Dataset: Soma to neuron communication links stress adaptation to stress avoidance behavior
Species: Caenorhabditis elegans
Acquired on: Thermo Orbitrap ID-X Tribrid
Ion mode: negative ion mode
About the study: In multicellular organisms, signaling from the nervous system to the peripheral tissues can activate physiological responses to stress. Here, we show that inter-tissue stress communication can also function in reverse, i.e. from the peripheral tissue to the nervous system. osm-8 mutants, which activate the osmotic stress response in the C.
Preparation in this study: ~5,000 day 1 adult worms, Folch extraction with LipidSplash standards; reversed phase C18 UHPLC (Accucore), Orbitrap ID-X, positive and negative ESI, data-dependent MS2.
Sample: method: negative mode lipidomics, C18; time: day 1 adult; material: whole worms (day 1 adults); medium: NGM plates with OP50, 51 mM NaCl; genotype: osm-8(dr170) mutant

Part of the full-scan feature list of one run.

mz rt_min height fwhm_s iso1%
446.2473 12.64 3.8e4 17 -
798.5643 12.67 8.3e4 9 -
822.5261 12.67 5.2e4 6 -
587.3070 12.67 3.5e4 14 -
513.3066 12.67 3.4e4 23 -
659.4889 12.69 1.4e5 11 -
357.1187 12.69 3.6e4 20 -
510.2187 12.69 3.6e4 21 -
962.6088 12.72 1.3e5 9 62
720.3544 12.72 7.8e4 8 -
535.2392 12.72 3.5e4 18 -
786.5644 12.74 1.2e5 11 43
281.1030 12.74 3.8e4 24 -
848.5414 12.77 7.4e4 9 -
784.5100 12.77 6.1e4 14 -
549.2550 12.77 4.4e4 96 -
452.1770 12.82 4.4e4 26 -
892.5290 12.84 6.0e4 11 -
894.6218 12.84 5.4e4 11 52
722.5124 12.87 4.5e4 6 -
481.2289 12.87 4.2e4 41 -
470.1876 12.87 3.6e4 18 -
810.5260 12.89 1.9e5 12 -
868.6060 12.89 1.8e5 11 46
473.3997 12.89 4.9e4 8 -
772.5097 12.89 4.2e4 6 -
494.2234 12.89 4.0e4 27 -
565.2861 12.89 3.7e4 24 -
450.1976 12.89 3.6e4 17 -
367.3578 12.92 2.3e5 11 28
690.5517 12.92 1.6e5 9 40
663.5333 12.92 6.3e4 6 -
317.9766 12.92 4.2e4 27 -
761.5544 12.92 4.0e4 14 -
736.5283 12.95 8.3e4 8 -
305.0229 12.95 5.2e4 23 -
436.1820 12.95 4.2e4 27 -
759.5535 13.00 2.1e5 9 50
819.6222 13.00 1.6e5 11 61
742.5387 13.00 1.0e5 11 36
